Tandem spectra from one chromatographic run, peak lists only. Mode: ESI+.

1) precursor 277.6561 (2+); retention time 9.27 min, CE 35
No. | mass/charge | int [%]
:--- | :--- | :---
1 | 70.0659 | 100
2 | 127.0869 | 73
3 | 155.0818 | 32
4 | 175.1193 | 18
5 | 249.1456 | 18
6 | 255.1454 | 22
7 | 312.1671 | 12
8 | 329.1938 | 27
9 | 400.2308 | 70
10 | 401.2333 | 11

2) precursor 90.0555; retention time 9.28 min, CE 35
No. | mass/charge | int [%]
:--- | :--- | :---
1 | 50.9166 | 13
2 | 61.9456 | 16
3 | 69.9360 | 17
4 | 72.0816 | 24
5 | 90.0555 | 100

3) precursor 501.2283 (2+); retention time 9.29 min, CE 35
No. | mass/charge | int [%]
:--- | :--- | :---
1 | 70.0659 | 47
2 | 86.0607 | 65
3 | 145.0610 | 45
4 | 156.0770 | 36
5 | 173.0561 | 100
6 | 199.0714 | 30
7 | 299.1352 | 38
8 | 329.1931 | 30
9 | 379.6847 | 76
10 | 758.3602 | 57

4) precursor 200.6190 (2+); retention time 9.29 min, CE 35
No. | mass/charge | int [%]
:--- | :--- | :---
1 | 70.0659 | 45
2 | 83.0611 | 33
3 | 84.0451 | 100
4 | 90.0556 | 81
5 | 155.0816 | 47
6 | 175.1194 | 58
7 | 184.0907 | 64
8 | 203.6368 | 36
9 | 304.8728 | 48
10 | 329.1933 | 36

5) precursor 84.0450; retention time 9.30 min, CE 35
No. | mass/charge | int [%]
:--- | :--- | :---
1 | 56.0503 | 47
2 | 62.9443 | 3
3 | 75.9196 | 3
4 | 84.0451 | 100

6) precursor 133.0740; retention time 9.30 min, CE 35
No. | mass/charge | int [%]
:--- | :--- | :---
1 | 66.9260 | 2
2 | 68.0503 | 2
3 | 75.9365 | 2
4 | 86.0606 | 5
5 | 87.0559 | 4
6 | 90.0555 | 100
7 | 91.0589 | 12
8 | 114.0667 | 3
9 | 133.0751 | 2

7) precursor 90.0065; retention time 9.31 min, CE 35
No. | mass/charge | int [%]
:--- | :--- | :---
1 | 62.0205 | 39
2 | 62.0324 | 45
3 | 62.0493 | 48
4 | 65.9893 | 39
5 | 70.0102 | 46
6 | 72.0815 | 100
7 | 86.0844 | 47

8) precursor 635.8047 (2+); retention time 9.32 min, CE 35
No. | mass/charge | int [%]
:--- | :--- | :---
1 | 127.0869 | 50
2 | 145.0974 | 100
3 | 155.0819 | 65
4 | 171.0768 | 86
5 | 202.6952 | 55
6 | 226.1191 | 100
7 | 242.1136 | 54
8 | 304.8705 | 69
9 | 386.2037 | 92
10 | 590.2779 | 68

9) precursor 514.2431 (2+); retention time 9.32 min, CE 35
No. | mass/charge | int [%]
:--- | :--- | :---
1 | 86.0607 | 15
2 | 110.0715 | 10
3 | 127.0869 | 39
4 | 129.1025 | 17
5 | 155.0818 | 30
6 | 187.1081 | 100
7 | 188.1117 | 13
8 | 244.1296 | 18
9 | 616.2684 | 10
10 | 841.3813 | 14

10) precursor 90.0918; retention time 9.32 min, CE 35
No. | mass/charge | int [%]
:--- | :--- | :---
1 | 61.9168 | 76
2 | 75.9615 | 91
3 | 90.0919 | 100

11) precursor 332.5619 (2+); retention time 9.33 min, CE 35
No. | mass/charge | int [%]
:--- | :--- | :---
1 | 84.0815 | 7
2 | 97.0290 | 12
3 | 123.0557 | 100
4 | 124.0589 | 6
5 | 129.1026 | 3
6 | 136.0620 | 89
7 | 137.0653 | 4
8 | 232.0831 | 4
9 | 348.0708 | 8
10 | 428.0375 | 6

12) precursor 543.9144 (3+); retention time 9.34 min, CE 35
No. | mass/charge | int [%]
:--- | :--- | :---
1 | 127.0871 | 54
2 | 145.0612 | 67
3 | 171.0768 | 100
4 | 244.1659 | 68
5 | 301.1876 | 55
6 | 372.2245 | 75
7 | 460.2351 | 70
8 | 671.8318 | 79
9 | 729.3444 | 63
10 | 743.3888 | 59

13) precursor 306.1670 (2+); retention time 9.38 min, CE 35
No. | mass/charge | int [%]
:--- | :--- | :---
1 | 70.0659 | 100
2 | 110.0718 | 9
3 | 127.0869 | 53
4 | 155.0818 | 20
5 | 159.0770 | 11
6 | 175.1193 | 10
7 | 277.6564 | 8
8 | 329.1944 | 16
9 | 386.2150 | 18
10 | 457.2513 | 33

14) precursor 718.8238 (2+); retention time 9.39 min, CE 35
No. | mass/charge | int [%]
:--- | :--- | :---
1 | 169.0973 | 39
2 | 171.0766 | 64
3 | 244.1294 | 100
4 | 414.1985 | 58
5 | 511.2519 | 79
6 | 628.2693 | 50
7 | 654.7950 | 100
8 | 655.2958 | 52
9 | 681.3203 | 53
10 | 756.3268 | 39

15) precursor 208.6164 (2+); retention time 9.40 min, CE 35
No. | mass/charge | int [%]
:--- | :--- | :---
1 | 60.0452 | 100
2 | 70.0658 | 41
3 | 87.0447 | 60
4 | 117.0662 | 37
5 | 123.0556 | 91
6 | 136.5900 | 19
7 | 145.0611 | 21
8 | 175.1192 | 89
9 | 272.1718 | 49
10 | 329.1936 | 29

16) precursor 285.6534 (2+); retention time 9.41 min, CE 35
No. | mass/charge | int [%]
:--- | :--- | :---
1 | 70.0659 | 100
2 | 110.0717 | 62
3 | 116.0710 | 23
4 | 127.0869 | 44
5 | 154.0612 | 16
6 | 155.0817 | 15
7 | 156.0773 | 14
8 | 175.1193 | 22
9 | 227.1030 | 20
10 | 416.2257 | 45

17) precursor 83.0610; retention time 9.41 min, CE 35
No. | mass/charge | int [%]
:--- | :--- | :---
1 | 55.0709 | 3
2 | 55.0994 | 3
3 | 56.0503 | 49
4 | 57.2440 | 3
5 | 57.2459 | 3
6 | 59.4372 | 3
7 | 61.7983 | 4
8 | 72.7673 | 3
9 | 75.7856 | 3
10 | 83.0611 | 100

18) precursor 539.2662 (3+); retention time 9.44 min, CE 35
No. | mass/charge | int [%]
:--- | :--- | :---
1 | 171.0767 | 68
2 | 244.1663 | 85
3 | 295.6561 | 63
4 | 300.0624 | 57
5 | 301.1876 | 100
6 | 372.2249 | 88
7 | 501.2518 | 74
8 | 501.5859 | 59
9 | 643.3406 | 99
10 | 704.3460 | 61

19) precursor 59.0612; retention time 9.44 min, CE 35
No. | mass/charge | int [%]
:--- | :--- | :---
1 | 59.0612 | 100

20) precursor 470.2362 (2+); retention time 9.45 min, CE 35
No. | mass/charge | int [%]
:--- | :--- | :---
1 | 70.0659 | 100
2 | 86.0607 | 25
3 | 90.0556 | 25
4 | 147.0766 | 48
5 | 171.0766 | 32
6 | 197.1035 | 35
7 | 361.6829 | 29
8 | 427.2415 | 34
9 | 455.2365 | 37
10 | 625.3059 | 55

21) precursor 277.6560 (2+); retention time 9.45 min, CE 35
No. | mass/charge | int [%]
:--- | :--- | :---
1 | 70.0659 | 100
2 | 127.0869 | 55
3 | 130.0500 | 14
4 | 148.0606 | 22
5 | 155.0817 | 19
6 | 175.1193 | 18
7 | 249.1457 | 11
8 | 255.1454 | 14
9 | 329.1945 | 21
10 | 400.2309 | 54

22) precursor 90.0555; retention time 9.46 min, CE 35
No. | mass/charge | int [%]
:--- | :--- | :---
1 | 54.0831 | 20
2 | 67.0319 | 26
3 | 76.0137 | 27
4 | 90.0556 | 100

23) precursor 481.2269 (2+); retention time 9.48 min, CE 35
No. | mass/charge | int [%]
:--- | :--- | :---
1 | 70.0659 | 21
2 | 86.0606 | 15
3 | 197.1039 | 28
4 | 203.6400 | 10
5 | 374.6652 | 9
6 | 445.7090 | 10
7 | 446.2099 | 11
8 | 481.2275 | 100
9 | 677.2870 | 12
10 | 748.3277 | 14

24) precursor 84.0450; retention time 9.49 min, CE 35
No. | mass/charge | int [%]
:--- | :--- | :---
1 | 56.0503 | 55
2 | 61.8932 | 3
3 | 67.0037 | 3
4 | 68.0251 | 4
5 | 84.0451 | 100

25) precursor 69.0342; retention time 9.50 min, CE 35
No. | mass/charge | int [%]
:--- | :--- | :---
1 | 58.4406 | 30
2 | 66.8162 | 37
3 | 69.0344 | 100

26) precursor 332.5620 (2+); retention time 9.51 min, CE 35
No. | mass/charge | int [%]
:--- | :--- | :---
1 | 97.0290 | 13
2 | 106.0292 | 3
3 | 123.0557 | 100
4 | 124.0589 | 5
5 | 136.0620 | 87
6 | 137.0653 | 4
7 | 232.0828 | 5
8 | 244.1333 | 4
9 | 348.0707 | 7
10 | 428.0373 | 6

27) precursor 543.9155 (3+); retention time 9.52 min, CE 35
No. | mass/charge | int [%]
:--- | :--- | :---
1 | 145.0611 | 90
2 | 171.0767 | 97
3 | 173.0561 | 64
4 | 329.1940 | 62
5 | 460.2332 | 65
6 | 671.8298 | 74
7 | 672.3318 | 55
8 | 729.3442 | 100
9 | 729.8449 | 61
10 | 743.3888 | 76

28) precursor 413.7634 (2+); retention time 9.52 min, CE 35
No. | mass/charge | int [%]
:--- | :--- | :---
1 | 70.0659 | 100
2 | 86.0971 | 62
3 | 120.0813 | 53
4 | 127.0870 | 34
5 | 129.1026 | 47
6 | 156.0771 | 17
7 | 226.1551 | 40
8 | 233.1647 | 42
9 | 244.1658 | 42
10 | 566.3666 | 35

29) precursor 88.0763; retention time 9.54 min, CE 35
No. | mass/charge | int [%]
:--- | :--- | :---
1 | 61.8919 | 1
2 | 70.0659 | 3
3 | 72.0451 | 2
4 | 88.0763 | 100

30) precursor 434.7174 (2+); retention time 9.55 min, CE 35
No. | mass/charge | int [%]
:--- | :--- | :---
1 | 70.0659 | 100
2 | 86.0607 | 25
3 | 129.1025 | 15
4 | 197.1036 | 16
5 | 244.1293 | 19
6 | 304.8739 | 38
7 | 361.6831 | 24
8 | 427.2419 | 14
9 | 455.2363 | 22
10 | 625.3043 | 27

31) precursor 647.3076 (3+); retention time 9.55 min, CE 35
No. | mass/charge | int [%]
:--- | :--- | :---
1 | 171.0766 | 12
2 | 197.1036 | 11
3 | 426.2101 | 26
4 | 598.2571 | 13
5 | 647.3052 | 100
6 | 671.8310 | 16
7 | 672.3323 | 12
8 | 743.3893 | 11
9 | 757.8553 | 18
10 | 1042.5052 | 11

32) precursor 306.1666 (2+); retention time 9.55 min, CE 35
No. | mass/charge | int [%]
:--- | :--- | :---
1 | 70.0659 | 100
2 | 101.0715 | 12
3 | 127.0869 | 68
4 | 155.0817 | 24
5 | 175.1192 | 20
6 | 255.1453 | 11
7 | 277.6558 | 10
8 | 329.1935 | 32
9 | 440.2250 | 20
10 | 457.2520 | 43

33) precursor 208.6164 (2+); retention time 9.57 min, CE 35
No. | mass/charge | int [%]
:--- | :--- | :---
1 | 60.0452 | 100
2 | 70.0659 | 46
3 | 117.0662 | 38
4 | 123.0557 | 11
5 | 127.0871 | 16
6 | 136.5896 | 24
7 | 145.0610 | 17
8 | 175.1192 | 89
9 | 272.1718 | 43
10 | 329.1938 | 40

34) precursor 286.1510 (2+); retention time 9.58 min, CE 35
No. | mass/charge | int [%]
:--- | :--- | :---
1 | 70.0659 | 30
2 | 116.0710 | 18
3 | 127.0869 | 12
4 | 154.0613 | 10
5 | 175.1193 | 8
6 | 227.1029 | 14
7 | 252.0983 | 8
8 | 269.1249 | 9
9 | 286.1513 | 100
10 | 416.2256 | 10

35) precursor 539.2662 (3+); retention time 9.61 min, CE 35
No. | mass/charge | int [%]
:--- | :--- | :---
1 | 129.1026 | 53
2 | 143.0819 | 62
3 | 171.0767 | 77
4 | 244.1661 | 89
5 | 301.1874 | 100
6 | 372.2247 | 69
7 | 442.7280 | 60
8 | 501.5854 | 95
9 | 643.3412 | 80
10 | 704.3486 | 59

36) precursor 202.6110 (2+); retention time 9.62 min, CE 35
No. | mass/charge | int [%]
:--- | :--- | :---
1 | 60.0452 | 31
2 | 61.6412 | 20
3 | 84.0451 | 30
4 | 84.0815 | 56
5 | 129.1026 | 100
6 | 140.1068 | 25
7 | 156.0657 | 43
8 | 209.0926 | 24
9 | 226.1190 | 25
10 | 300.1913 | 31

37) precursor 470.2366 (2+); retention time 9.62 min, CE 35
No. | mass/charge | int [%]
:--- | :--- | :---
1 | 70.0659 | 100
2 | 86.0607 | 27
3 | 147.0766 | 44
4 | 171.0766 | 28
5 | 197.1036 | 39
6 | 212.0954 | 24
7 | 361.6827 | 32
8 | 427.2420 | 27
9 | 455.2365 | 35
10 | 625.3063 | 55

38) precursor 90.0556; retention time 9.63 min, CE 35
No. | mass/charge | int [%]
:--- | :--- | :---
1 | 57.0450 | 21
2 | 72.0452 | 62
3 | 72.0815 | 70
4 | 90.0556 | 100

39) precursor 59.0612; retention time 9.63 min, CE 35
No. | mass/charge | int [%]
:--- | :--- | :---
1 | 58.0660 | 1
2 | 59.0612 | 100
3 | 59.0870 | 1

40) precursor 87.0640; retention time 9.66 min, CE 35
No. | mass/charge | int [%]
:--- | :--- | :---
1 | 53.0030 | 2
2 | 68.0503 | 6
3 | 69.0343 | 100
4 | 69.9559 | 1
5 | 70.0376 | 11
6 | 70.0659 | 2

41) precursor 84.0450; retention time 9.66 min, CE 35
No. | mass/charge | int [%]
:--- | :--- | :---
1 | 56.0503 | 44
2 | 61.9332 | 2
3 | 68.0251 | 2
4 | 76.0612 | 2
5 | 84.0451 | 100

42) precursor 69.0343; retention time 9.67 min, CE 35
No. | mass/charge | int [%]
:--- | :--- | :---
1 | 52.6849 | 4
2 | 53.0031 | 23
3 | 55.4769 | 4
4 | 59.3027 | 4
5 | 63.9129 | 4
6 | 64.0408 | 6
7 | 66.7530 | 5
8 | 66.7922 | 4
9 | 66.8293 | 4
10 | 69.0343 | 100

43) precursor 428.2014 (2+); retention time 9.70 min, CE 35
No. | mass/charge | int [%]
:--- | :--- | :---
1 | 70.0659 | 54
2 | 90.0556 | 100
3 | 127.0870 | 15
4 | 136.0620 | 20
5 | 141.0660 | 28
6 | 159.0767 | 25
7 | 187.0716 | 28
8 | 244.1660 | 31
9 | 278.1473 | 22
10 | 329.1940 | 22

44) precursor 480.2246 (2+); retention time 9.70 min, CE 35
No. | mass/charge | int [%]
:--- | :--- | :---
1 | 70.0659 | 100
2 | 86.0608 | 52
3 | 101.0715 | 53
4 | 129.1027 | 97
5 | 173.0560 | 41
6 | 223.0638 | 41
7 | 299.0618 | 59
8 | 299.1719 | 42
9 | 304.8679 | 40
10 | 588.3011 | 69

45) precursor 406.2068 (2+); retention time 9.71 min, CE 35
No. | mass/charge | int [%]
:--- | :--- | :---
1 | 70.0659 | 100
2 | 86.0607 | 28
3 | 129.1027 | 20
4 | 171.0770 | 14
5 | 187.1080 | 80
6 | 197.1037 | 20
7 | 258.1456 | 15
8 | 304.8679 | 20
9 | 427.2428 | 25
10 | 455.2372 | 22

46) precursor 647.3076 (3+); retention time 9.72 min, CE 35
No. | mass/charge | int [%]
:--- | :--- | :---
1 | 171.0767 | 13
2 | 197.1035 | 11
3 | 426.2102 | 30
4 | 598.2580 | 12
5 | 647.3064 | 100
6 | 671.8300 | 20
7 | 672.3315 | 12
8 | 743.3855 | 10
9 | 757.8542 | 16
10 | 758.3562 | 11

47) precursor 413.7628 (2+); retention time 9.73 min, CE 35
No. | mass/charge | int [%]
:--- | :--- | :---
1 | 70.0659 | 100
2 | 84.0816 | 25
3 | 86.0971 | 90
4 | 120.0811 | 79
5 | 129.1026 | 61
6 | 226.1552 | 55
7 | 233.1650 | 52
8 | 244.1662 | 54
9 | 283.6870 | 30
10 | 566.3661 | 44

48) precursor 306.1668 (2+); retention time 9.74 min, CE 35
No. | mass/charge | int [%]
:--- | :--- | :---
1 | 70.0660 | 100
2 | 101.0715 | 15
3 | 127.0869 | 68
4 | 155.0819 | 27
5 | 175.1192 | 29
6 | 203.9039 | 16
7 | 277.6563 | 16
8 | 329.1940 | 38
9 | 440.2260 | 21
10 | 457.2525 | 31

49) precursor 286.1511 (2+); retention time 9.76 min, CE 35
No. | mass/charge | int [%]
:--- | :--- | :---
1 | 70.0659 | 19
2 | 112.0874 | 6
3 | 115.0871 | 5
4 | 116.0711 | 18
5 | 154.0614 | 11
6 | 175.1194 | 8
7 | 227.1030 | 14
8 | 252.0983 | 9
9 | 269.1247 | 10
10 | 286.1513 | 100

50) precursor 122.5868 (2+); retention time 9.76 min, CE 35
No. | mass/charge | int [%]
:--- | :--- | :---
1 | 61.7210 | 7
2 | 70.0659 | 100
3 | 71.0692 | 8
4 | 80.0502 | 9
5 | 84.0815 | 90
6 | 85.0850 | 7
7 | 130.0865 | 25
8 | 153.1024 | 7
9 | 160.1948 | 8
10 | 206.8711 | 8

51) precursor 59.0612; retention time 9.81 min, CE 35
No. | mass/charge | int [%]
:--- | :--- | :---
1 | 58.0660 | 1
2 | 59.0612 | 100

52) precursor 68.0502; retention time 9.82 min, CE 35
No. | mass/charge | int [%]
:--- | :--- | :---
1 | 51.8994 | 2
2 | 53.0031 | 13
3 | 53.9983 | 2
4 | 56.9067 | 2
5 | 63.8969 | 2
6 | 64.1650 | 2
7 | 64.1770 | 2
8 | 68.0503 | 100

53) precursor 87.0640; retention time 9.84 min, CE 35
No. | mass/charge | int [%]
:--- | :--- | :---
1 | 53.0031 | 2
2 | 68.0503 | 5
3 | 69.0343 | 100
4 | 70.0377 | 11

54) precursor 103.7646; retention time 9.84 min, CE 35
No. | mass/charge | int [%]
:--- | :--- | :---
1 | 68.0503 | 2
2 | 69.0343 | 24
3 | 86.0607 | 26
4 | 87.0447 | 100

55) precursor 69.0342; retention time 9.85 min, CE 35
No. | mass/charge | int [%]
:--- | :--- | :---
1 | 53.0031 | 28
2 | 53.9983 | 4
3 | 61.1209 | 2
4 | 61.2144 | 2
5 | 62.7578 | 2
6 | 63.6098 | 2
7 | 63.6663 | 2
8 | 66.2818 | 3
9 | 66.3664 | 2
10 | 69.0343 | 100

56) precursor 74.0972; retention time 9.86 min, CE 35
No. | mass/charge | int [%]
:--- | :--- | :---
1 | 56.0503 | 8
2 | 61.6591 | 2
3 | 68.1912 | 3
4 | 69.5270 | 2
5 | 69.5650 | 4
6 | 69.5670 | 3
7 | 69.6320 | 2
8 | 72.4762 | 3
9 | 74.0972 | 100

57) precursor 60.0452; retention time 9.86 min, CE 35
No. | mass/charge | int [%]
:--- | :--- | :---
1 | 59.0612 | 100
2 | 60.0452 | 14
3 | 60.0565 | 3
4 | 60.0646 | 4
5 | 60.0817 | 2

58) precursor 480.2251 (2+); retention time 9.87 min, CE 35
No. | mass/charge | int [%]
:--- | :--- | :---
1 | 70.0659 | 46
2 | 101.0716 | 69
3 | 129.0662 | 41
4 | 129.1025 | 100
5 | 145.0612 | 28
6 | 173.0559 | 48
7 | 186.1240 | 44
8 | 299.0623 | 33
9 | 299.1722 | 40
10 | 588.2996 | 65

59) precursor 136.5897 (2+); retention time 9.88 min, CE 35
No. | mass/charge | int [%]
:--- | :--- | :---
1 | 60.0565 | 12
2 | 69.5744 | 4
3 | 70.0660 | 100
4 | 71.0693 | 7
5 | 116.0711 | 15
6 | 130.0978 | 10
7 | 158.0927 | 7
8 | 175.1191 | 30
9 | 203.4718 | 6
10 | 203.4818 | 7

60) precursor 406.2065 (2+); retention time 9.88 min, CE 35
No. | mass/charge | int [%]
:--- | :--- | :---
1 | 70.0660 | 100
2 | 84.0815 | 24
3 | 86.0607 | 37
4 | 129.1024 | 19
5 | 171.0764 | 23
6 | 187.1078 | 84
7 | 197.1039 | 22
8 | 205.9736 | 16
9 | 427.2426 | 24
10 | 455.2384 | 23

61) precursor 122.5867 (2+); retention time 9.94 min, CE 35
No. | mass/charge | int [%]
:--- | :--- | :---
1 | 67.0550 | 2
2 | 70.0659 | 100
3 | 71.0694 | 4
4 | 77.0555 | 2
5 | 82.9146 | 2
6 | 84.0815 | 76
7 | 85.0849 | 2
8 | 130.0866 | 24
9 | 147.1129 | 2
10 | 153.1025 | 5

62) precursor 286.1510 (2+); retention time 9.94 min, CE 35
No. | mass/charge | int [%]
:--- | :--- | :---
1 | 70.0659 | 26
2 | 110.0717 | 10
3 | 116.0711 | 16
4 | 127.0869 | 11
5 | 154.0615 | 9
6 | 175.1191 | 8
7 | 227.1030 | 14
8 | 252.0979 | 8
9 | 269.1244 | 8
10 | 286.1514 | 100

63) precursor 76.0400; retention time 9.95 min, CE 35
No. | mass/charge | int [%]
:--- | :--- | :---
1 | 53.1571 | 69
2 | 53.2303 | 64
3 | 55.1838 | 69
4 | 57.2585 | 71
5 | 59.4824 | 69
6 | 61.8404 | 73
7 | 64.3660 | 74
8 | 69.0339 | 68
9 | 69.0622 | 66
10 | 76.0402 | 100

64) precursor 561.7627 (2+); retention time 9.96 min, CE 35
No. | mass/charge | int [%]
:--- | :--- | :---
1 | 86.0608 | 45
2 | 155.0816 | 33
3 | 171.0771 | 62
4 | 228.1349 | 39
5 | 260.1247 | 79
6 | 329.1578 | 55
7 | 357.1776 | 100
8 | 499.2265 | 35
9 | 766.3452 | 91
10 | 767.3513 | 38

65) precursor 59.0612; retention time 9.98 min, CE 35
No. | mass/charge | int [%]
:--- | :--- | :---
1 | 58.0660 | 1
2 | 59.0350 | 1
3 | 59.0612 | 100
4 | 59.0866 | 1

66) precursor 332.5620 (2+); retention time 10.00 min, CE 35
No. | mass/charge | int [%]
:--- | :--- | :---
1 | 70.0659 | 12
2 | 84.0815 | 9
3 | 97.0290 | 16
4 | 123.0557 | 100
5 | 129.1024 | 12
6 | 136.0621 | 95
7 | 147.1131 | 9
8 | 223.0637 | 10
9 | 244.1334 | 13
10 | 348.0710 | 8

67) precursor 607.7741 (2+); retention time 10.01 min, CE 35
No. | mass/charge | int [%]
:--- | :--- | :---
1 | 86.0607 | 30
2 | 127.0869 | 9
3 | 155.0819 | 9
4 | 171.0769 | 11
5 | 189.0873 | 100
6 | 226.1189 | 6
7 | 304.8644 | 6
8 | 657.2982 | 6
9 | 686.3267 | 6
10 | 1026.4576 | 14

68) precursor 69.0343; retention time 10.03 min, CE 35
No. | mass/charge | int [%]
:--- | :--- | :---
1 | 51.9639 | 2
2 | 53.0031 | 26
3 | 53.9983 | 3
4 | 55.0159 | 2
5 | 61.8061 | 2
6 | 61.8172 | 3
7 | 61.8799 | 3
8 | 62.0501 | 2
9 | 69.0343 | 100

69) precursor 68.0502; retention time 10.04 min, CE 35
No. | mass/charge | int [%]
:--- | :--- | :---
1 | 53.0031 | 10
2 | 55.6554 | 2
3 | 57.2050 | 3
4 | 61.7074 | 3
5 | 68.0503 | 100

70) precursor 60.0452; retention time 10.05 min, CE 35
No. | mass/charge | int [%]
:--- | :--- | :---
1 | 59.0612 | 100
2 | 60.0452 | 19
3 | 60.0565 | 5
4 | 60.0646 | 3
5 | 60.0817 | 2

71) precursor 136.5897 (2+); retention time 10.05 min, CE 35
No. | mass/charge | int [%]
:--- | :--- | :---
1 | 60.0565 | 13
2 | 70.0659 | 100
3 | 71.0692 | 3
4 | 112.0874 | 3
5 | 116.0710 | 14
6 | 130.0978 | 7
7 | 144.0658 | 3
8 | 158.0928 | 8
9 | 175.1193 | 32
10 | 176.1228 | 2

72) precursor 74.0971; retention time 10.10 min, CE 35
No. | mass/charge | int [%]
:--- | :--- | :---
1 | 53.2399 | 3
2 | 53.3375 | 2
3 | 56.0504 | 9
4 | 57.4549 | 3
5 | 59.6444 | 2
6 | 61.8815 | 2
7 | 62.1200 | 3
8 | 67.1608 | 3
9 | 67.1918 | 2
10 | 74.0972 | 100

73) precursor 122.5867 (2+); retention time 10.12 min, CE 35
No. | mass/charge | int [%]
:--- | :--- | :---
1 | 67.0551 | 4
2 | 69.7557 | 3
3 | 70.0659 | 100
4 | 80.0503 | 4
5 | 82.9270 | 3
6 | 84.0814 | 82
7 | 85.0848 | 4
8 | 130.0865 | 29
9 | 153.1025 | 4
10 | 203.5017 | 8

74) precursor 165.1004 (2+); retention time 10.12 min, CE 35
No. | mass/charge | int [%]
:--- | :--- | :---
1 | 60.0565 | 8
2 | 70.0659 | 75
3 | 116.0710 | 11
4 | 127.0870 | 6
5 | 136.5898 | 47
6 | 137.0916 | 7
7 | 158.0926 | 11
8 | 175.1193 | 100
9 | 176.1230 | 7
10 | 272.1721 | 15

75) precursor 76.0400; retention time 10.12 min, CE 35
No. | mass/charge | int [%]
:--- | :--- | :---
1 | 60.5166 | 5
2 | 61.8031 | 6
3 | 61.8282 | 5
4 | 66.9258 | 5
5 | 66.9867 | 6
6 | 69.7742 | 5
7 | 69.8216 | 8
8 | 70.2916 | 5
9 | 72.8257 | 5
10 | 76.0401 | 100

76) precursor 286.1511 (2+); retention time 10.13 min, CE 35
No. | mass/charge | int [%]
:--- | :--- | :---
1 | 70.0660 | 33
2 | 110.0718 | 11
3 | 116.0710 | 18
4 | 127.0870 | 13
5 | 154.0613 | 12
6 | 175.1191 | 9
7 | 227.1030 | 14
8 | 269.1249 | 11
9 | 286.1514 | 100
10 | 416.2266 | 12

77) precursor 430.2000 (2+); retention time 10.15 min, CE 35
No. | mass/charge | int [%]
:--- | :--- | :---
1 | 70.0659 | 100
2 | 86.0607 | 14
3 | 127.0868 | 21
4 | 129.1026 | 20
5 | 155.0818 | 13
6 | 187.1080 | 53
7 | 212.0954 | 21
8 | 244.1664 | 10
9 | 430.2033 | 15
10 | 673.2862 | 11

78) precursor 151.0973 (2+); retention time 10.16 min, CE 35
No. | mass/charge | int [%]
:--- | :--- | :---
1 | 70.0659 | 100
2 | 84.0815 | 49
3 | 104.0712 | 4
4 | 122.5868 | 41
5 | 127.0871 | 7
6 | 129.1025 | 16
7 | 130.0866 | 44
8 | 147.1131 | 30
9 | 151.0981 | 9
10 | 244.1660 | 6

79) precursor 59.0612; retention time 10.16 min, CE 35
No. | mass/charge | int [%]
:--- | :--- | :---
1 | 59.0612 | 100

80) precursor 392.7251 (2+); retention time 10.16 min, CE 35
No. | mass/charge | int [%]
:--- | :--- | :---
1 | 70.0659 | 71
2 | 84.0450 | 23
3 | 86.0971 | 59
4 | 129.1024 | 28
5 | 149.0236 | 74
6 | 150.0270 | 47
7 | 175.1192 | 28
8 | 304.8737 | 24
9 | 329.1931 | 31
10 | 392.7249 | 100

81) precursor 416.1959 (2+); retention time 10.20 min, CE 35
No. | mass/charge | int [%]
:--- | :--- | :---
1 | 70.0659 | 50
2 | 84.0815 | 30
3 | 102.0555 | 22
4 | 129.0662 | 19
5 | 129.1026 | 80
6 | 147.1129 | 23
7 | 226.1555 | 29
8 | 244.1659 | 100
9 | 245.1693 | 28
10 | 318.1298 | 28

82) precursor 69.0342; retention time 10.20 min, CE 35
No. | mass/charge | int [%]
:--- | :--- | :---
1 | 53.0031 | 25
2 | 55.6177 | 13
3 | 56.9399 | 13
4 | 61.5426 | 14
5 | 61.5989 | 21
6 | 61.6006 | 12
7 | 64.1186 | 13
8 | 66.7637 | 16
9 | 69.0343 | 100

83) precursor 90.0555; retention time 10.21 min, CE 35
No. | mass/charge | int [%]
:--- | :--- | :---
1 | 72.0452 | 83
2 | 72.0816 | 100
3 | 82.9065 | 10
4 | 90.0555 | 23

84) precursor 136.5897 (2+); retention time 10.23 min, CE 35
No. | mass/charge | int [%]
:--- | :--- | :---
1 | 60.0565 | 13
2 | 70.0659 | 100
3 | 71.0693 | 3
4 | 112.0874 | 3
5 | 116.0710 | 14
6 | 130.0979 | 8
7 | 144.0660 | 2
8 | 158.0928 | 7
9 | 175.1193 | 29
10 | 176.1231 | 2

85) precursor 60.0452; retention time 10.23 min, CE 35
No. | mass/charge | int [%]
:--- | :--- | :---
1 | 59.0612 | 100
2 | 60.0453 | 14
3 | 60.0565 | 4
4 | 60.0646 | 4
5 | 60.0817 | 2

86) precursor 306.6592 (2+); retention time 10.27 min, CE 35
No. | mass/charge | int [%]
:--- | :--- | :---
1 | 70.0659 | 66
2 | 84.0815 | 32
3 | 86.0607 | 75
4 | 129.1027 | 22
5 | 143.0819 | 100
6 | 171.0771 | 27
7 | 203.9821 | 22
8 | 304.8597 | 21
9 | 304.8804 | 21
10 | 442.2415 | 50

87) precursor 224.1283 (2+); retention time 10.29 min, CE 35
No. | mass/charge | int [%]
:--- | :--- | :---
1 | 58.0660 | 7
2 | 79.0549 | 5
3 | 93.0705 | 18
4 | 121.0651 | 17
5 | 149.0233 | 3
6 | 165.0549 | 39
7 | 224.1283 | 100
8 | 226.0427 | 7
9 | 227.0228 | 3
10 | 227.0401 | 3

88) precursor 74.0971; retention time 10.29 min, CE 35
No. | mass/charge | int [%]
:--- | :--- | :---
1 | 51.4766 | 3
2 | 56.0503 | 11
3 | 61.5567 | 2
4 | 66.6735 | 3
5 | 66.7745 | 3
6 | 69.4584 | 3
7 | 69.4627 | 2
8 | 69.5264 | 2
9 | 72.4893 | 3
10 | 74.0972 | 100

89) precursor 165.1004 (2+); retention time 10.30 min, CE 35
No. | mass/charge | int [%]
:--- | :--- | :---
1 | 60.0565 | 7
2 | 70.0659 | 77
3 | 116.0711 | 12
4 | 127.0869 | 7
5 | 136.5897 | 49
6 | 137.0916 | 8
7 | 158.0927 | 12
8 | 175.1192 | 100
9 | 176.1232 | 7
10 | 272.1720 | 19

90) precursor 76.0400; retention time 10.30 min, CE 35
No. | mass/charge | int [%]
:--- | :--- | :---
1 | 50.5853 | 27
2 | 55.7265 | 24
3 | 61.7603 | 32
4 | 66.8864 | 30
5 | 66.9976 | 34
6 | 69.7970 | 27
7 | 76.0401 | 100

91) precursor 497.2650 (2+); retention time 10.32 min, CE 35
No. | mass/charge | int [%]
:--- | :--- | :---
1 | 70.0659 | 53
2 | 129.1025 | 10
3 | 169.1088 | 18
4 | 197.1040 | 10
5 | 202.6772 | 17
6 | 255.1459 | 11
7 | 304.8731 | 21
8 | 439.2430 | 9
9 | 488.7525 | 12
10 | 497.2659 | 100

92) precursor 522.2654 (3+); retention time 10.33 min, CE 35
No. | mass/charge | int [%]
:--- | :--- | :---
1 | 143.1183 | 95
2 | 147.0767 | 93
3 | 171.0770 | 74
4 | 540.7672 | 59
5 | 625.8148 | 100
6 | 626.3156 | 55
7 | 695.8610 | 100
8 | 696.3648 | 68
9 | 697.8409 | 64
10 | 738.8730 | 51

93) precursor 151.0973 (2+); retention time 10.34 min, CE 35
No. | mass/charge | int [%]
:--- | :--- | :---
1 | 70.0659 | 100
2 | 84.0815 | 44
3 | 89.0604 | 14
4 | 122.5867 | 38
5 | 123.0889 | 9
6 | 124.0874 | 10
7 | 129.1028 | 24
8 | 130.0867 | 56
9 | 147.1132 | 32
10 | 151.0982 | 21

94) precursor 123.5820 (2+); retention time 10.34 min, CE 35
No. | mass/charge | int [%]
:--- | :--- | :---
1 | 63.9973 | 16
2 | 64.0947 | 15
3 | 66.7139 | 16
4 | 70.0659 | 100
5 | 72.5068 | 16
6 | 80.0502 | 26
7 | 84.0815 | 39
8 | 95.0610 | 17
9 | 175.1196 | 25
10 | 184.0456 | 15

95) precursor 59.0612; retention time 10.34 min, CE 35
No. | mass/charge | int [%]
:--- | :--- | :---
1 | 58.0660 | 1
2 | 59.0355 | 1
3 | 59.0612 | 100
4 | 59.0878 | 1

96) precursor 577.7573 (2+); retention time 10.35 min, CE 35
No. | mass/charge | int [%]
:--- | :--- | :---
1 | 86.0608 | 53
2 | 143.0819 | 24
3 | 171.0765 | 41
4 | 217.0827 | 29
5 | 229.1189 | 100
6 | 244.0934 | 27
7 | 448.2003 | 24
8 | 513.7279 | 63
9 | 628.2714 | 39
10 | 798.3403 | 36

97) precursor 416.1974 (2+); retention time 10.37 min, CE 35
No. | mass/charge | int [%]
:--- | :--- | :---
1 | 70.0659 | 80
2 | 84.0815 | 53
3 | 86.0606 | 25
4 | 129.0662 | 30
5 | 129.1026 | 100
6 | 173.0559 | 46
7 | 186.1238 | 41
8 | 244.1660 | 98
9 | 245.1691 | 26
10 | 318.1301 | 26

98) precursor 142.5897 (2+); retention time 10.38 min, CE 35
No. | mass/charge | int [%]
:--- | :--- | :---
1 | 67.0551 | 6
2 | 83.0429 | 17
3 | 83.0611 | 7
4 | 84.0816 | 28
5 | 93.0453 | 5
6 | 110.0718 | 100
7 | 111.0747 | 5
8 | 155.0927 | 7
9 | 156.0775 | 7
10 | 221.6952 | 5

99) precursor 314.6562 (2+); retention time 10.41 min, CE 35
No. | mass/charge | int [%]
:--- | :--- | :---
1 | 70.0659 | 75
2 | 84.0815 | 22
3 | 86.0609 | 17
4 | 127.0869 | 66
5 | 129.1026 | 55
6 | 155.0818 | 18
7 | 212.0954 | 100
8 | 240.1349 | 14
9 | 473.2478 | 19
10 | 474.2299 | 24

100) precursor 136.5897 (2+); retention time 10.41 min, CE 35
No. | mass/charge | int [%]
:--- | :--- | :---
1 | 60.0565 | 13
2 | 70.0659 | 100
3 | 71.0693 | 3
4 | 112.0875 | 5
5 | 116.0711 | 17
6 | 130.0978 | 9
7 | 144.0659 | 3
8 | 158.0929 | 7
9 | 175.1193 | 29
10 | 205.9911 | 3

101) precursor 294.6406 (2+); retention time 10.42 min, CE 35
No. | mass/charge | int [%]
:--- | :--- | :---
1 | 70.0660 | 29
2 | 86.0608 | 90
3 | 101.0716 | 62
4 | 129.0662 | 27
5 | 129.1028 | 24
6 | 158.0926 | 25
7 | 175.1194 | 100
8 | 230.6114 | 73
9 | 276.1443 | 22
10 | 347.1685 | 54

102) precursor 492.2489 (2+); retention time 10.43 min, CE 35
No. | mass/charge | int [%]
:--- | :--- | :---
1 | 70.0659 | 48
2 | 84.0814 | 100
3 | 129.1025 | 51
4 | 141.1026 | 9
5 | 175.1196 | 13
6 | 187.0720 | 12
7 | 255.1454 | 10
8 | 329.1933 | 21
9 | 492.2502 | 44
10 | 855.3968 | 13

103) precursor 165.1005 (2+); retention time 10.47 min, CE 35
No. | mass/charge | int [%]
:--- | :--- | :---
1 | 60.0565 | 7
2 | 70.0659 | 72
3 | 95.0610 | 6
4 | 116.0710 | 10
5 | 120.0812 | 9
6 | 136.5898 | 42
7 | 158.0929 | 10
8 | 175.1193 | 100
9 | 176.1233 | 8
10 | 272.1721 | 15

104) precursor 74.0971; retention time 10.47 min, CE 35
No. | mass/charge | int [%]
:--- | :--- | :---
1 | 56.0504 | 7
2 | 61.6103 | 2
3 | 64.0693 | 2
4 | 66.7106 | 3
5 | 69.5106 | 2
6 | 69.5203 | 3
7 | 72.4312 | 2
8 | 72.4687 | 2
9 | 72.5096 | 2
10 | 74.0972 | 100

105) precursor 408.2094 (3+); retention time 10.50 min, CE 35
No. | mass/charge | int [%]
:--- | :--- | :---
1 | 127.0869 | 10
2 | 175.1193 | 44
3 | 187.1083 | 10
4 | 246.1563 | 25
5 | 288.1670 | 15
6 | 300.1667 | 13
7 | 372.1881 | 23
8 | 390.1991 | 12
9 | 408.2094 | 100
10 | 628.2726 | 7

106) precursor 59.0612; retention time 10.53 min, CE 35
No. | mass/charge | int [%]
:--- | :--- | :---
1 | 59.0612 | 100
2 | 59.0870 | 1

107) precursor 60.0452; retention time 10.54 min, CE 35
No. | mass/charge | int [%]
:--- | :--- | :---
1 | 59.0612 | 100
2 | 59.0869 | 1
3 | 60.0452 | 10
4 | 60.0565 | 4
5 | 60.0646 | 3
6 | 60.0816 | 13

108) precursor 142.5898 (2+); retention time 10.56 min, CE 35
No. | mass/charge | int [%]
:--- | :--- | :---
1 | 61.6425 | 9
2 | 61.6766 | 7
3 | 69.5849 | 9
4 | 83.0427 | 13
5 | 84.0815 | 33
6 | 110.0718 | 100
7 | 130.0863 | 9
8 | 154.2820 | 7
9 | 205.8176 | 7
10 | 205.8276 | 11

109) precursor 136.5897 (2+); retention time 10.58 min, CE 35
No. | mass/charge | int [%]
:--- | :--- | :---
1 | 60.0565 | 16
2 | 70.0659 | 100
3 | 72.6279 | 7
4 | 91.0549 | 10
5 | 109.0764 | 7
6 | 116.0709 | 19
7 | 130.0980 | 7
8 | 158.0925 | 8
9 | 175.1191 | 31
10 | 205.8667 | 7

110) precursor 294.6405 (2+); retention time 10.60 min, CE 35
No. | mass/charge | int [%]
:--- | :--- | :---
1 | 70.0659 | 18
2 | 84.0814 | 19
3 | 86.0607 | 100
4 | 101.0715 | 48
5 | 132.0657 | 17
6 | 175.1191 | 53
7 | 230.6117 | 81
8 | 231.1135 | 15
9 | 290.1462 | 30
10 | 347.1675 | 53

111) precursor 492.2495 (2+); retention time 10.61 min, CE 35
No. | mass/charge | int [%]
:--- | :--- | :---
1 | 70.0659 | 38
2 | 84.0815 | 100
3 | 101.1080 | 8
4 | 129.1026 | 49
5 | 187.0719 | 8
6 | 304.8680 | 7
7 | 329.1946 | 25
8 | 492.2504 | 63
9 | 669.3319 | 9
10 | 855.3982 | 11

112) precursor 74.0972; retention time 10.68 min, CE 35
No. | mass/charge | int [%]
:--- | :--- | :---
1 | 55.5521 | 2
2 | 56.0503 | 11
3 | 61.6560 | 3
4 | 63.3215 | 2
5 | 69.6606 | 2
6 | 74.0972 | 100

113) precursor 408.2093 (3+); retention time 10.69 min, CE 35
No. | mass/charge | int [%]
:--- | :--- | :---
1 | 127.0870 | 28
2 | 129.1025 | 18
3 | 155.0816 | 21
4 | 175.1192 | 42
5 | 232.1407 | 19
6 | 246.1563 | 23
7 | 288.1667 | 13
8 | 372.1883 | 31
9 | 390.1986 | 13
10 | 408.2098 | 100

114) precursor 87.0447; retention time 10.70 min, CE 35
No. | mass/charge | int [%]
:--- | :--- | :---
1 | 69.0342 | 66
2 | 70.0659 | 100
3 | 75.9943 | 10
4 | 84.9845 | 9
5 | 87.0447 | 57

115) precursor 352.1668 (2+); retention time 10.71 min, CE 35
No. | mass/charge | int [%]
:--- | :--- | :---
1 | 70.0659 | 37
2 | 84.0450 | 55
3 | 84.0815 | 44
4 | 86.0607 | 66
5 | 129.1025 | 94
6 | 155.0818 | 90
7 | 171.0769 | 37
8 | 186.1241 | 45
9 | 304.8642 | 33
10 | 318.1298 | 100

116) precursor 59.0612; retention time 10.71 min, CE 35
No. | mass/charge | int [%]
:--- | :--- | :---
1 | 59.0350 | 1
2 | 59.0612 | 100
3 | 59.0867 | 1

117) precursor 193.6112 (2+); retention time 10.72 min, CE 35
No. | mass/charge | int [%]
:--- | :--- | :---
1 | 70.0659 | 74
2 | 72.0816 | 100
3 | 123.0114 | 54
4 | 127.0869 | 12
5 | 135.0444 | 17
6 | 147.0806 | 13
7 | 165.1006 | 44
8 | 215.1144 | 13
9 | 232.1408 | 55
10 | 329.1937 | 21

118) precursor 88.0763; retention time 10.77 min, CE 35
No. | mass/charge | int [%]
:--- | :--- | :---
1 | 69.0006 | 1
2 | 70.0659 | 4
3 | 72.0451 | 1
4 | 88.0763 | 100

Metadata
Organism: Bacteroides thetaiotaomicron
MS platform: Thermo Q-Exactive HF
Strain: ATCC 29148
Time: 24 h
Treatment: 13C-labelled inulin tracer
Method: HILIC-HRMS
Material: microbial cells
Sample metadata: sample source: Bacteroides thetaiotaomicron cells
Project: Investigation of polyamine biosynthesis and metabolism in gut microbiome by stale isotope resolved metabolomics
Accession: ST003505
